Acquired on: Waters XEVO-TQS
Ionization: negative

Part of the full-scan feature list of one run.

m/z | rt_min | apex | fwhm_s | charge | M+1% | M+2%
211.998 | 1.39 | 1.8e6 | 12 | - | - | -
255.157 | 1.39 | 1.5e6 | 27 | - | - | -
276.800 | 1.39 | 1.5e6 | 35 | - | - | -
211.870 | 1.43 | 2.1e6 | 14 | - | - | -
136.627 | 1.43 | 1.7e6 | 33 | - | - | -
134.898 | 1.46 | 4.6e6 | 16 | - | - | -
135.154 | 1.46 | 3.7e6 | 10 | - | - | -
132.977 | 1.46 | 3.5e6 | 16 | - | - | -
133.105 | 1.46 | 3.0e6 | 102 | - | - | -
135.218 | 1.46 | 2.8e6 | 16 | - | - | -
136.883 | 1.46 | 2.0e6 | 75 | - | - | -
254.901 | 1.46 | 1.6e6 | 14 | - | - | -
135.282 | 1.46 | 1.4e6 | 18 | - | - | -
221.475 | 1.46 | 1.4e6 | 29 | - | - | -
225.254 | 1.46 | 1.3e6 | 16 | - | - | -
137.139 | 1.46 | 1.1e6 | 20 | - | - | -
134.770 | 1.50 | 4.5e6 | 57 | - | - | -
276.352 | 1.50 | 2.2e6 | 10 | - | - | -
276.159 | 1.50 | 2.2e6 | 18 | - | - | -
338.781 | 1.50 | 1.5e6 | 31 | - | - | -
223.397 | 1.50 | 1.2e6 | 12 | - | - | -
255.285 | 1.50 | 1.0e6 | 16 | - | - | -
160.257 | 1.50 | 1.0e6 | 18 | - | - | -
313.938 | 1.50 | 1.0e6 | 20 | - | - | -
114.790 | 1.53 | 1.7e6 | 55 | - | - | -
114.854 | 1.53 | 1.5e6 | 31 | - | - | -
191.059 | 1.53 | 1.5e6 | 18 | - | - | -
339.293 | 1.53 | 1.3e6 | 20 | - | - | -
339.485 | 1.53 | 1.2e6 | 20 | - | - | -
311.504 | 1.53 | 1.1e6 | 16 | - | - | -
134.578 | 1.56 | 3.6e6 | 92 | - | - | -
283.011 | 1.56 | 1.8e6 | 16 | - | - | -
255.413 | 1.60 | 1.8e6 | 29 | - | - | -
204.250 | 1.60 | 1.6e6 | 16 | - | - | -
283.075 | 1.60 | 1.5e6 | 41 | - | - | -
136.435 | 1.60 | 1.2e6 | 12 | - | - | -
237.036 | 1.63 | 3.7e6 | 20 | - | - | -
223.781 | 1.63 | 2.2e6 | 82 | - | - | -
62.339 | 1.63 | 1.4e6 | 12 | - | - | -
282.883 | 1.67 | 2.5e6 | 14 | - | - | -
218.786 | 1.67 | 1.9e6 | 22 | - | - | -
117.095 | 1.67 | 1.7e6 | 10 | - | - | -
218.978 | 1.67 | 1.3e6 | 24 | - | - | -
214.432 | 1.70 | 2.1e6 | 71 | - | - | -
339.421 | 1.70 | 2.0e6 | 35 | - | - | -
331.033 | 1.70 | 1.9e6 | 16 | - | - | -
225.702 | 1.70 | 1.7e6 | 20 | - | - | -
234.474 | 1.73 | 7.8e6 | 45 | - | - | -
234.666 | 1.73 | 6.6e6 | 59 | - | - | -
161.474 | 1.73 | 3.1e6 | 16 | - | - | -
214.560 | 1.73 | 3.0e6 | 35 | - | - | -
332.634 | 1.73 | 2.7e6 | 16 | - | - | -
310.672 | 1.73 | 2.6e6 | 18 | - | - | -
334.491 | 1.73 | 2.3e6 | 27 | - | - | -
206.235 | 1.73 | 2.2e6 | 12 | - | - | -
137.011 | 1.73 | 2.0e6 | 84 | - | - | -
214.944 | 1.73 | 1.9e6 | 18 | - | - | -
334.683 | 1.73 | 1.9e6 | 29 | - | - | -
332.570 | 1.73 | 1.7e6 | 16 | - | - | -
332.378 | 1.73 | 1.7e6 | 35 | - | - | -
136.563 | 1.73 | 1.7e6 | 61 | - | - | -
338.973 | 1.73 | 1.6e6 | 33 | - | - | -
259.511 | 1.73 | 1.4e6 | 24 | - | - | -
217.057 | 1.73 | 1.4e6 | 10 | - | - | -
330.393 | 1.73 | 1.3e6 | 20 | - | - | -
334.619 | 1.73 | 1.2e6 | 57 | - | - | -
216.673 | 1.73 | 1.1e6 | 18 | - | - | -
212.831 | 1.77 | 3.0e6 | 27 | - | - | -
255.029 | 1.77 | 2.2e6 | 16 | - | - | -
114.726 | 1.77 | 2.1e6 | 41 | - | - | -
332.762 | 1.77 | 2.0e6 | 51 | - | - | -
231.209 | 1.77 | 1.8e6 | 65 | - | - | -
216.801 | 1.77 | 1.7e6 | 20 | - | - | -
115.046 | 1.77 | 1.7e6 | 29 | - | - | -
233.130 | 1.80 | 5.6e6 | 12 | - | - | -
235.051 | 1.80 | 5.3e6 | 59 | - | - | -
204.122 | 1.80 | 3.1e6 | 18 | - | - | -
186.897 | 1.80 | 2.2e6 | 20 | - | - | -
259.703 | 1.80 | 2.0e6 | 18 | - | - | -
219.170 | 1.80 | 1.7e6 | 31 | - | - | -
339.229 | 1.80 | 1.6e6 | 33 | - | - | -
292.615 | 1.80 | 1.6e6 | 18 | - | - | -
94.937 | 1.84 | 4.9e6 | 35 | - | - | -
132.657 | 1.84 | 3.7e6 | 61 | - | - | -
160.193 | 1.84 | 2.9e6 | 12 | - | - | -
237.164 | 1.84 | 2.2e6 | 14 | - | - | -
334.747 | 1.84 | 2.0e6 | 16 | - | - | -
330.777 | 1.84 | 2.0e6 | 12 | - | - | -
116.839 | 1.84 | 1.9e6 | 29 | - | - | -
116.583 | 1.84 | 1.7e6 | 16 | - | - | -
283.331 | 1.84 | 1.6e6 | 12 | - | - | -
114.469 | 1.84 | 1.5e6 | 24 | - | - | -
223.525 | 1.84 | 1.5e6 | 20 | - | - | -
257.910 | 1.84 | 1.3e6 | 20 | - | - | -
328.600 | 1.84 | 1.3e6 | 12 | - | - | -
232.233 | 1.87 | 4.1e6 | 49 | - | - | -
135.090 | 1.87 | 4.1e6 | 45 | - | - | -
159.745 | 1.87 | 3.4e6 | 57 | - | - | -
187.025 | 1.87 | 2.5e6 | 8 | - | - | -
330.841 | 1.87 | 2.5e6 | 37 | - | - | -
